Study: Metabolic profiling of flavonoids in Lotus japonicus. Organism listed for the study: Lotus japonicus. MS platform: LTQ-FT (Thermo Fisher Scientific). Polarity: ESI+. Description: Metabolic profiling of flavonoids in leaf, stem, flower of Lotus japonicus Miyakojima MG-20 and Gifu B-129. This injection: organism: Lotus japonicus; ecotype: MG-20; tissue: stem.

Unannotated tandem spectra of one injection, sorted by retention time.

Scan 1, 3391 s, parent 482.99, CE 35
440.01 (100),
440.99 (27),
441.97 (83),
442.99 (13),
457.47 (8),
458.60 (3),
459.51 (8)

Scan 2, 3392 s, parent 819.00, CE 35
242.21 (7),
243.97 (7),
345.91 (15),
346.99 (6),
348.06 (11),
438.04 (13),
439.90 (100),
440.97 (18),
441.98 (76),
443.00 (14),
443.99 (20),
533.99 (9),
535.91 (13),
619.11 (7)

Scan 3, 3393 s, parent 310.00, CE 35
177.03 (11),
201.91 (16),
204.00 (26),
209.09 (9),
244.05 (33),
245.19 (27),
246.07 (61),
247.08 (17),
267.22 (13),
267.94 (67),
268.97 (8),
280.96 (14),
282.01 (100),
283.18 (13)

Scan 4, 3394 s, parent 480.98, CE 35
437.98 (26),
439.21 (19),
440.02 (100),
441.01 (16),
455.74 (3),
456.84 (3),
457.60 (8),
458.60 (2)

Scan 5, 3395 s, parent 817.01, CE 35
242.18 (6),
343.94 (11),
345.97 (15),
348.13 (6),
437.95 (43),
439.09 (10),
439.97 (100),
440.98 (14),
441.95 (36),
443.04 (5),
532.02 (7),
533.94 (13),
535.95 (6),
619.04 (6)

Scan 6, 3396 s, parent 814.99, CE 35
242.16 (7),
343.97 (20),
346.11 (16),
437.98 (89),
438.96 (18),
439.95 (100),
440.98 (8),
441.98 (16),
455.55 (4),
457.60 (5),
531.94 (11),
533.94 (17),
617.15 (5),
619.09 (6)

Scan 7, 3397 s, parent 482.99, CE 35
439.95 (34),
441.00 (35),
441.94 (100),
442.92 (20),
457.04 (1),
457.79 (4),
458.84 (5),
459.68 (8)

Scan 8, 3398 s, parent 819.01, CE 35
242.10 (8),
244.13 (8),
344.03 (5),
346.06 (14),
347.94 (11),
437.99 (18),
440.00 (100),
441.00 (24),
441.94 (95),
443.06 (21),
444.00 (23),
534.13 (8),
536.03 (16),
619.14 (5)

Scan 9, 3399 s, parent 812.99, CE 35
242.09 (11),
343.99 (17),
345.87 (10),
437.98 (100),
439.27 (19),
440.13 (47),
531.89 (17),
534.03 (12),
680.15 (16),
680.95 (16),
736.62 (30),
737.41 (42),
788.89 (14),
802.58 (31)

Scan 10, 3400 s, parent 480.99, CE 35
438.03 (59),
439.21 (17),
440.01 (100),
440.97 (13),
455.52 (5),
456.78 (2),
457.58 (8),
458.66 (1)

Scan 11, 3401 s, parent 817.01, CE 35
242.14 (7),
343.93 (9),
345.98 (16),
348.01 (7),
437.95 (49),
439.27 (20),
439.96 (100),
440.91 (18),
441.92 (46),
457.63 (7),
531.93 (6),
533.94 (16),
535.98 (7),
619.11 (6)

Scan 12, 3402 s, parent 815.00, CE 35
242.02 (8),
344.02 (17),
346.09 (16),
437.91 (89),
438.93 (12),
439.99 (100),
441.05 (8),
442.12 (21),
455.52 (9),
457.57 (6),
532.04 (13),
533.96 (15),
617.22 (7),
619.13 (9)
